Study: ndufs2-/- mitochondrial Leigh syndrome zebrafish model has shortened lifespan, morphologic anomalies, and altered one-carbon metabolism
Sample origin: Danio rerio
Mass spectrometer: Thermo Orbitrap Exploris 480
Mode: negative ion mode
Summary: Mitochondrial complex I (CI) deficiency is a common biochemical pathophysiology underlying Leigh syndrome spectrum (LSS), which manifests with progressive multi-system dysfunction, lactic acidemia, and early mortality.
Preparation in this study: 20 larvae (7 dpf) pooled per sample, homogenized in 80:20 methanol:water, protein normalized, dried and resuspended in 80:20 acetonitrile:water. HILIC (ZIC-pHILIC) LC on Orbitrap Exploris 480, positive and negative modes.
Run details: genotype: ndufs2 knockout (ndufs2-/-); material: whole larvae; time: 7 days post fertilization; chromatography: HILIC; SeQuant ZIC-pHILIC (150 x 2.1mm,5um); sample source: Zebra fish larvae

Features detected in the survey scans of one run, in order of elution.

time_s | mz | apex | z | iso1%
522 | 411.070 | 3.3e5 | - | -
522 | 243.028 | 2.6e5 | - | -
522 | 584.067 | 2.5e5 | - | -
522 | 393.095 | 2.4e5 | - | -
522 | 83.014 | 2.4e5 | - | -
522 | 292.020 | 2.3e5 | - | -
522 | 795.103 | 2.2e5 | - | -
522 | 984.659 | 2.2e5 | - | -
522 | 1026.204 | 2.1e5 | - | -
522 | 180.908 | 2.0e5 | - | -
522 | 135.020 | 1.3e5 | - | -
522 | 540.067 | 1.2e5 | - | -
523 | 948.656 | 1.7e6 | - | -
523 | 101.025 | 1.3e6 | - | -
523 | 333.060 | 1.2e6 | 1 | 16
523 | 1159.692 | 1.1e6 | - | -
523 | 949.157 | 8.9e5 | - | -
523 | 1124.684 | 7.8e5 | - | -
523 | 614.145 | 7.6e5 | - | -
523 | 271.985 | 7.0e5 | - | -
523 | 323.029 | 6.9e5 | - | -
523 | 1054.676 | 6.6e5 | - | -
523 | 1160.194 | 6.3e5 | - | -
523 | 209.031 | 6.2e5 | - | -
523 | 670.058 | 5.8e5 | - | -
523 | 459.021 | 5.7e5 | - | -
523 | 881.094 | 5.4e5 | - | -
523 | 825.127 | 5.2e5 | - | -
523 | 633.098 | 4.8e5 | - | -
523 | 1125.185 | 4.4e5 | - | -
523 | 1019.667 | 4.1e5 | - | -
523 | 102.971 | 3.7e5 | - | -
523 | 712.068 | 3.7e5 | - | -
523 | 207.052 | 2.9e5 | - | -
523 | 1092.130 | 2.5e5 | - | -
523 | 714.200 | 2.5e5 | - | -
523 | 80.964 | 2.4e5 | - | -
525 | 327.952 | 5.4e5 | - | -
525 | 288.007 | 5.2e5 | - | -
525 | 1076.157 | 4.9e5 | - | -
